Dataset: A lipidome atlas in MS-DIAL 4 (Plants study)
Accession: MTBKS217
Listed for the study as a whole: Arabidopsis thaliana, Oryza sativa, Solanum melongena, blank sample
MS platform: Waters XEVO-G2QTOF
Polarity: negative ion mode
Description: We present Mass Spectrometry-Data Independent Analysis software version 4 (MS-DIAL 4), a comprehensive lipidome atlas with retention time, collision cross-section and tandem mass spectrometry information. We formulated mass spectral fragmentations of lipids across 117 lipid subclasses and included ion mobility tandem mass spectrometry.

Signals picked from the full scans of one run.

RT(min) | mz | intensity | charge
3.20 | 922.6033 | 7.8e2 | 1
3.20 | 854.5326 | 4.5e2 | -
3.20 | 927.5417 | 4.0e2 | -
3.20 | 1194.8594 | 3.5e2 | -
3.20 | 693.4451 | 2.5e2 | -
3.20 | 845.4932 | 2.5e2 | -
3.21 | 633.4387 | 5.1e2 | -
3.21 | 951.5210 | 3.8e2 | -
3.21 | 1183.8083 | 3.2e2 | -
3.23 | 846.5327 | 2.9e2 | -
3.23 | 967.4975 | 2.8e2 | -
3.23 | 670.4481 | 2.5e2 | -
3.24 | 786.5339 | 8.2e2 | -
3.24 | 820.5547 | 3.3e2 | -
3.27 | 197.8070 | 5.8e2 | -
3.28 | 800.5502 | 3.7e2 | 1
3.29 | 780.4603 | 3.7e2 | -
3.31 | 983.5688 | 6.8e2 | -
3.31 | 996.5559 | 5.2e2 | -
3.31 | 1007.5022 | 5.1e2 | -
3.31 | 696.4738 | 3.1e2 | -
3.31 | 226.9020 | 2.6e2 | -
3.31 | 102.9328 | 2.6e2 | -
3.32 | 997.5662 | 6.2e2 | -
3.32 | 969.5678 | 4.2e2 | -
3.32 | 1055.4717 | 3.3e2 | -
3.32 | 187.9502 | 2.7e2 | -
3.33 | 794.4986 | 8.3e2 | 1
3.33 | 637.4093 | 4.3e2 | -
3.35 | 159.9768 | 8.2e2 | -
3.35 | 134.0360 | 4.6e2 | -
3.35 | 320.7188 | 4.3e2 | -
3.35 | 455.3557 | 3.3e2 | -
3.36 | 665.4247 | 6.8e2 | 1
3.36 | 830.5157 | 5.7e2 | -
3.36 | 257.8186 | 5.1e2 | -
3.36 | 759.4941 | 3.4e2 | -
3.37 | 257.8233 | 4.4e2 | -
3.37 | 200.8599 | 2.9e2 | -
3.37 | 980.5640 | 2.6e2 | -
3.37 | 872.5602 | 6.5e2 | -
3.37 | 669.4528 | 5.6e2 | -
3.37 | 219.8461 | 5.3e2 | -
3.37 | 110.0356 | 4.4e2 | -
3.37 | 221.8418 | 3.9e2 | -
3.37 | 115.9225 | 2.4e2 | -
3.38 | 144.8819 | 3.7e2 | -
3.38 | 634.4500 | 3.3e2 | -
3.38 | 148.0526 | 2.4e2 | -
3.38 | 671.4635 | 7.0e2 | -
3.38 | 1195.5919 | 3.4e2 | -
3.38 | 818.5373 | 3.3e2 | -
3.39 | 1133.6012 | 6.4e2 | 1
3.39 | 891.4526 | 5.6e2 | -
3.39 | 693.4525 | 3.9e2 | -
3.39 | 136.0520 | 3.7e2 | -
3.39 | 351.0731 | 3.6e2 | -
3.39 | 884.4959 | 2.6e2 | -
3.39 | 929.5433 | 5.7e2 | -
3.39 | 768.4634 | 5.4e2 | -
3.39 | 886.5872 | 5.0e2 | 1
3.40 | 144.9241 | 6.2e2 | -
3.40 | 106.0412 | 4.3e2 | -
3.40 | 412.1928 | 3.9e2 | -
3.41 | 1081.5346 | 7.2e2 | -
3.41 | 187.9439 | 3.5e2 | -
3.41 | 123.0559 | 2.6e2 | -
3.41 | 984.5357 | 2.6e2 | -
3.44 | 1189.8477 | 2.9e2 | -
3.46 | 142.8828 | 4.2e2 | -
3.46 | 715.4588 | 4.1e2 | -
3.46 | 187.9400 | 2.7e2 | -
3.46 | 255.8227 | 2.5e2 | -
3.49 | 231.9320 | 2.8e2 | -
3.50 | 399.3520 | 6.8e2 | -
3.50 | 999.5803 | 4.6e2 | -
3.50 | 959.5691 | 3.5e2 | -
3.50 | 828.5050 | 2.8e2 | -
3.52 | 784.4708 | 8.2e2 | -
3.55 | 1513.9710 | 4.4e2 | -
3.58 | 1096.5649 | 8.1e2 | -
3.58 | 937.5688 | 4.6e2 | -
3.61 | 1587.0126 | 3.3e2 | -
3.61 | 144.9206 | 2.6e2 | -
3.68 | 867.5278 | 6.1e2 | -
3.71 | 485.2834 | 3.7e2 | -
3.71 | 320.7167 | 2.7e2 | -
3.73 | 682.4610 | 8.0e2 | -
3.73 | 945.5742 | 7.5e2 | -
3.83 | 812.4928 | 5.1e2 | -
3.90 | 860.5369 | 7.3e2 | -
3.90 | 847.5386 | 6.8e2 | -
3.90 | 231.9292 | 2.6e2 | -
3.97 | 841.5676 | 6.0e2 | -
3.97 | 1497.0104 | 3.0e2 | -
4.00 | 1468.0233 | 6.1e2 | -
4.00 | 1506.0838 | 2.6e2 | -
4.03 | 859.5701 | 3.5e2 | -
4.03 | 860.5599 | 2.7e2 | -
4.06 | 767.5352 | 7.8e2 | 1
4.06 | 776.5443 | 6.6e2 | -
4.06 | 124.0505 | 2.9e2 | -
4.10 | 810.5390 | 7.9e2 | -
4.10 | 852.5786 | 6.6e2 | 1
4.12 | 736.5168 | 6.5e2 | -
4.12 | 699.5000 | 4.3e2 | -
4.14 | 726.5101 | 5.5e2 | -
4.16 | 761.5283 | 4.1e2 | -
4.19 | 661.4813 | 7.5e2 | -
4.24 | 940.5451 | 6.4e2 | -
4.24 | 124.0531 | 3.4e2 | -
4.28 | 837.5609 | 7.8e2 | -
4.28 | 1527.1093 | 4.7e2 | -
4.28 | 1466.0461 | 2.4e2 | -
4.31 | 786.5338 | 7.0e2 | -
4.31 | 1525.1154 | 6.7e2 | -
4.31 | 819.5468 | 6.0e2 | -
4.33 | 980.6161 | 6.0e2 | -
4.33 | 835.5545 | 5.8e2 | -
4.33 | 864.5639 | 5.3e2 | -
4.33 | 123.0571 | 3.6e2 | -
4.33 | 856.5911 | 3.6e2 | -
4.33 | 983.5143 | 3.1e2 | -
4.33 | 869.5586 | 2.8e2 | -
4.35 | 967.5131 | 6.3e2 | -
4.35 | 1533.1076 | 4.9e2 | -
4.35 | 745.4976 | 3.0e2 | -
4.38 | 918.5623 | 3.2e2 | -
4.39 | 821.5497 | 5.4e2 | -
4.39 | 872.5604 | 4.2e2 | -
4.39 | 1473.1019 | 3.3e2 | -
4.41 | 873.5694 | 6.0e2 | -
4.41 | 144.8798 | 3.1e2 | -
4.41 | 744.5570 | 2.4e2 | -
4.43 | 754.5420 | 4.9e2 | 1
4.44 | 1554.1177 | 4.7e2 | -
4.44 | 1003.6470 | 4.2e2 | -
4.44 | 796.5764 | 4.2e2 | -
4.44 | 411.3849 | 4.0e2 | -
4.44 | 972.5403 | 2.8e2 | -
4.44 | 775.5591 | 2.8e2 | -
4.44 | 182.8331 | 2.4e2 | -
4.45 | 176.8460 | 7.9e2 | -
4.45 | 844.5930 | 3.7e2 | -
4.48 | 1004.5305 | 7.8e2 | -
4.48 | 1002.5358 | 7.0e2 | -
4.48 | 137.0357 | 2.5e2 | -
4.51 | 1019.5097 | 7.2e2 | 1
4.51 | 944.4897 | 6.7e2 | -
4.51 | 997.5117 | 5.6e2 | -
4.55 | 1014.5485 | 3.4e2 | -
4.57 | 819.5909 | 8.0e2 | -
4.57 | 124.0499 | 5.6e2 | -
4.57 | 144.8825 | 2.6e2 | -
4.57 | 848.5965 | 2.4e2 | -
4.59 | 821.5644 | 7.9e2 | 1
4.59 | 123.0578 | 4.1e2 | -
4.59 | 847.5657 | 3.4e2 | -
4.61 | 882.5507 | 4.5e2 | -
4.61 | 922.6406 | 4.5e2 | -
4.61 | 695.4739 | 3.6e2 | -
4.61 | 106.0404 | 3.2e2 | -
4.61 | 159.9774 | 2.6e2 | -
4.62 | 775.5529 | 7.9e2 | 1
4.62 | 180.8372 | 7.3e2 | -
4.62 | 805.5867 | 6.9e2 | -
4.62 | 1012.5443 | 6.2e2 | 1
4.62 | 863.6024 | 4.0e2 | -
4.64 | 852.5921 | 6.8e2 | -
4.64 | 743.7081 | 4.3e2 | -
4.64 | 485.2821 | 2.9e2 | -
4.65 | 101.9327 | 3.0e2 | -
4.67 | 715.5301 | 7.7e2 | -
4.67 | 584.5269 | 3.8e2 | -
4.67 | 136.0520 | 3.6e2 | -
4.68 | 811.5276 | 4.5e2 | -
4.68 | 144.8805 | 3.9e2 | -
4.68 | 1003.6686 | 3.7e2 | -
4.68 | 899.5911 | 3.5e2 | -
4.68 | 142.8822 | 3.3e2 | -
4.68 | 955.6059 | 3.0e2 | -
4.69 | 822.5616 | 3.4e2 | 1
4.70 | 870.6212 | 4.2e2 | -
4.70 | 134.0345 | 3.6e2 | -
4.71 | 816.5753 | 8.0e2 | -
4.71 | 841.5870 | 6.2e2 | -
4.71 | 870.5529 | 5.6e2 | -
4.72 | 245.9456 | 3.0e2 | -
4.73 | 993.6742 | 6.6e2 | -
4.73 | 805.5747 | 5.9e2 | -
4.73 | 858.6151 | 5.2e2 | -
4.73 | 148.0523 | 3.2e2 | -
4.73 | 812.5319 | 2.8e2 | -
4.73 | 101.9318 | 2.5e2 | -
4.74 | 124.0534 | 4.5e2 | -
4.74 | 1005.5215 | 3.9e2 | -
4.74 | 1013.5346 | 3.3e2 | 1
4.76 | 1001.5172 | 6.1e2 | -
4.76 | 757.5606 | 6.0e2 | -
4.76 | 693.4540 | 5.5e2 | -
4.76 | 672.4777 | 3.4e2 | -
4.76 | 134.0390 | 3.0e2 | -
4.76 | 994.5385 | 2.7e2 | -
4.78 | 687.5559 | 7.5e2 | -
4.78 | 1019.5037 | 6.9e2 | 1
4.78 | 1003.4821 | 5.9e2 | -
4.78 | 967.5121 | 5.0e2 | -
4.78 | 995.5205 | 4.3e2 | -
4.79 | 806.5898 | 6.9e2 | 1
4.79 | 660.5421 | 5.7e2 | -
4.79 | 880.5349 | 4.4e2 | -
4.79 | 102.9342 | 4.4e2 | -
4.79 | 759.6163 | 3.4e2 | -
4.79 | 764.5801 | 6.9e2 | -
4.79 | 782.5666 | 6.1e2 | 1
4.79 | 942.5759 | 6.1e2 | -
4.79 | 662.5344 | 4.4e2 | -
4.79 | 669.4557 | 3.1e2 | -
4.79 | 981.4976 | 2.4e2 | -
4.83 | 635.4926 | 4.4e2 | -
4.83 | 113.0341 | 3.6e2 | -
4.83 | 826.5605 | 2.8e2 | -
4.85 | 823.5930 | 3.9e2 | -
4.85 | 714.5866 | 3.4e2 | -
4.86 | 874.6684 | 6.1e2 | -
4.86 | 943.5747 | 3.5e2 | 1
4.86 | 865.6127 | 3.5e2 | -
4.86 | 820.5780 | 3.1e2 | -
4.86 | 1000.5124 | 2.9e2 | -
4.86 | 144.9205 | 2.6e2 | -
4.86 | 485.2742 | 2.4e2 | -
4.88 | 900.6462 | 6.3e2 | -
4.88 | 904.6559 | 4.2e2 | -
4.88 | 144.8826 | 3.7e2 | -
4.88 | 322.7160 | 3.5e2 | -
4.88 | 653.4618 | 2.4e2 | -
4.88 | 697.4765 | 2.4e2 | -
4.90 | 822.5749 | 7.1e2 | -
4.90 | 124.0502 | 4.2e2 | -
4.90 | 1007.6407 | 3.9e2 | 1
4.91 | 802.5672 | 5.6e2 | -
4.92 | 651.4759 | 3.8e2 | -
4.92 | 884.5632 | 3.8e2 | -
4.92 | 144.9241 | 3.4e2 | -
4.92 | 825.5851 | 3.2e2 | -
4.93 | 849.6056 | 5.0e2 | -
4.93 | 996.5438 | 4.9e2 | -
4.93 | 946.5936 | 3.6e2 | -
4.93 | 803.5550 | 3.2e2 | -
4.93 | 110.0359 | 3.0e2 | -
4.93 | 134.0337 | 2.7e2 | -
4.93 | 973.5570 | 5.0e2 | -
4.93 | 870.6114 | 4.9e2 | -
4.93 | 106.0415 | 4.7e2 | -
4.93 | 148.0488 | 3.1e2 | -
4.93 | 917.5621 | 2.8e2 | -
4.93 | 127.0521 | 2.7e2 | -
4.93 | 798.5463 | 2.6e2 | -
4.94 | 197.8093 | 4.9e2 | -
4.94 | 195.8122 | 3.6e2 | -
4.95 | 978.5323 | 3.1e2 | -
4.95 | 987.4900 | 7.9e2 | 1
4.95 | 925.4829 | 4.7e2 | -
4.95 | 1003.5105 | 4.3e2 | -
4.95 | 786.5312 | 4.0e2 | -
4.95 | 1113.4980 | 2.8e2 | -
4.95 | 1111.5012 | 2.5e2 | -
4.96 | 850.5926 | 5.5e2 | -
4.96 | 187.9420 | 5.4e2 | -
4.96 | 1051.4923 | 5.0e2 | -
4.96 | 1004.5150 | 4.6e2 | 1
4.96 | 927.4916 | 3.6e2 | 1
4.97 | 999.5179 | 7.6e2 | -
4.97 | 1011.5505 | 5.4e2 | -
4.97 | 836.6198 | 5.2e2 | -
4.97 | 862.6326 | 4.2e2 | -
4.97 | 694.4513 | 3.2e2 | -
4.98 | 958.6197 | 6.8e2 | -
4.98 | 485.2829 | 4.4e2 | -
4.98 | 797.6132 | 4.0e2 | -
4.98 | 654.5675 | 3.6e2 | -
4.99 | 841.5973 | 7.1e2 | -
4.99 | 674.5489 | 5.6e2 | 1
5.01 | 123.0575 | 4.1e2 | -
5.01 | 142.8831 | 3.1e2 | -
5.01 | 897.6457 | 2.4e2 | -
5.02 | 701.5753 | 6.1e2 | -
5.02 | 910.6267 | 5.5e2 | -
5.02 | 802.5558 | 5.4e2 | -
5.02 | 927.6271 | 4.1e2 | -
5.02 | 799.5565 | 4.0e2 | -
5.02 | 996.6985 | 3.6e2 | -
5.03 | 854.6007 | 5.7e2 | 1
5.03 | 981.5223 | 4.1e2 | -
5.03 | 588.4986 | 3.4e2 | -
5.03 | 1568.1910 | 2.4e2 | -
5.04 | 853.6025 | 5.6e2 | -
5.04 | 872.5073 | 4.8e2 | -
5.04 | 982.5382 | 3.5e2 | -
5.05 | 782.5706 | 8.0e2 | -
5.06 | 1585.1959 | 2.6e2 | -
5.07 | 803.5789 | 4.9e2 | -
5.07 | 696.4648 | 4.2e2 | -
5.07 | 1584.1700 | 4.0e2 | -
5.08 | 868.5347 | 7.5e2 | 1
5.08 | 989.6399 | 5.4e2 | 1
5.09 | 871.5020 | 4.9e2 | -
5.09 | 798.5765 | 3.6e2 | -
5.09 | 134.8953 | 2.7e2 | -
5.10 | 1600.2304 | 5.2e2 | -
5.10 | 1043.6869 | 4.0e2 | -
5.10 | 831.5910 | 2.9e2 | -
5.10 | 148.0531 | 2.8e2 | -
5.10 | 797.5924 | 2.7e2 | -
5.10 | 988.6479 | 8.3e2 | -
5.10 | 926.6110 | 7.6e2 | -
5.10 | 828.6438 | 4.3e2 | -
5.10 | 983.5262 | 3.3e2 | -
5.11 | 926.6265 | 7.9e2 | -
5.11 | 150.0665 | 4.4e2 | -
5.11 | 942.6651 | 4.2e2 | -
5.11 | 1067.5107 | 3.2e2 | -
5.12 | 628.4814 | 6.9e2 | -
5.12 | 844.6025 | 5.6e2 | -
5.12 | 956.5229 | 4.7e2 | 1
5.12 | 654.4940 | 3.6e2 | -
5.12 | 135.0558 | 2.8e2 | -
5.12 | 698.4946 | 2.8e2 | -
5.13 | 1037.4959 | 3.2e2 | -
5.13 | 255.8185 | 3.0e2 | -
5.13 | 974.5186 | 2.5e2 | -
5.13 | 900.5650 | 2.5e2 | -
5.14 | 669.4466 | 7.3e2 | -
5.14 | 943.4917 | 3.5e2 | 1
5.14 | 137.0101 | 2.9e2 | -
5.14 | 1037.5441 | 2.8e2 | -
5.14 | 1068.5137 | 2.8e2 | -
5.14 | 673.4726 | 2.5e2 | -
5.15 | 999.5183 | 7.9e2 | -
5.15 | 1083.4894 | 5.9e2 | -
5.15 | 693.4531 | 5.1e2 | -
5.15 | 826.5655 | 4.1e2 | -
5.15 | 697.4899 | 3.7e2 | -
5.15 | 820.5797 | 7.2e2 | -
5.15 | 822.5780 | 4.1e2 | -
5.15 | 984.5228 | 4.0e2 | -
5.15 | 696.4768 | 3.8e2 | -
5.15 | 101.9333 | 3.7e2 | -
5.15 | 1001.5326 | 3.6e2 | -
5.15 | 1038.4983 | 3.3e2 | -
5.15 | 1013.5217 | 3.1e2 | -
5.15 | 870.6297 | 2.9e2 | -
5.16 | 873.6440 | 6.9e2 | -
5.16 | 943.5802 | 6.5e2 | -
5.16 | 127.0557 | 4.7e2 | -
5.16 | 1021.4843 | 4.5e2 | -
5.16 | 1111.4951 | 3.5e2 | -
5.16 | 257.8237 | 3.4e2 | -
5.16 | 1038.5140 | 3.2e2 | -
5.16 | 121.0403 | 2.7e2 | -
5.17 | 986.5078 | 6.4e2 | -
5.17 | 1022.5107 | 6.1e2 | -
5.17 | 159.9756 | 5.6e2 | -
5.17 | 961.4932 | 3.7e2 | -
5.17 | 255.8231 | 2.8e2 | -
5.17 | 897.5856 | 2.8e2 | -
5.19 | 884.6456 | 5.8e2 | 1
5.19 | 758.6193 | 3.3e2 | -
5.19 | 1059.5481 | 2.5e2 | -
5.19 | 884.6308 | 8.2e2 | 1
5.19 | 986.5245 | 6.5e2 | -
5.19 | 983.5371 | 5.8e2 | -
5.19 | 197.8060 | 5.5e2 | -
5.19 | 124.0503 | 5.4e2 | -
5.19 | 868.6133 | 4.1e2 | -
5.19 | 803.5624 | 3.9e2 | -
5.19 | 828.5707 | 3.7e2 | -
5.19 | 1021.5455 | 3.6e2 | -
5.19 | 115.9206 | 3.6e2 | -
5.19 | 785.5886 | 3.5e2 | -
5.19 | 670.4567 | 3.4e2 | -
5.19 | 485.2827 | 2.7e2 | -
5.21 | 1008.5277 | 5.2e2 | -
5.21 | 221.8445 | 2.8e2 | -
5.21 | 142.8820 | 2.7e2 | -
5.21 | 968.5414 | 2.6e2 | -
5.22 | 257.8187 | 6.6e2 | -
5.22 | 1050.5134 | 6.5e2 | -
5.22 | 134.8948 | 6.1e2 | -
5.22 | 1075.5789 | 5.4e2 | -
5.22 | 1097.4794 | 4.4e2 | -
5.22 | 1583.1146 | 2.9e2 | -
5.22 | 199.8071 | 2.7e2 | -
5.25 | 197.8103 | 6.4e2 | -
5.25 | 195.8122 | 4.8e2 | -
5.25 | 200.8587 | 3.8e2 | -
5.25 | 1009.5616 | 2.9e2 | -
5.28 | 219.8455 | 6.0e2 | -
5.28 | 973.5471 | 5.1e2 | 1
5.28 | 935.5027 | 5.1e2 | -
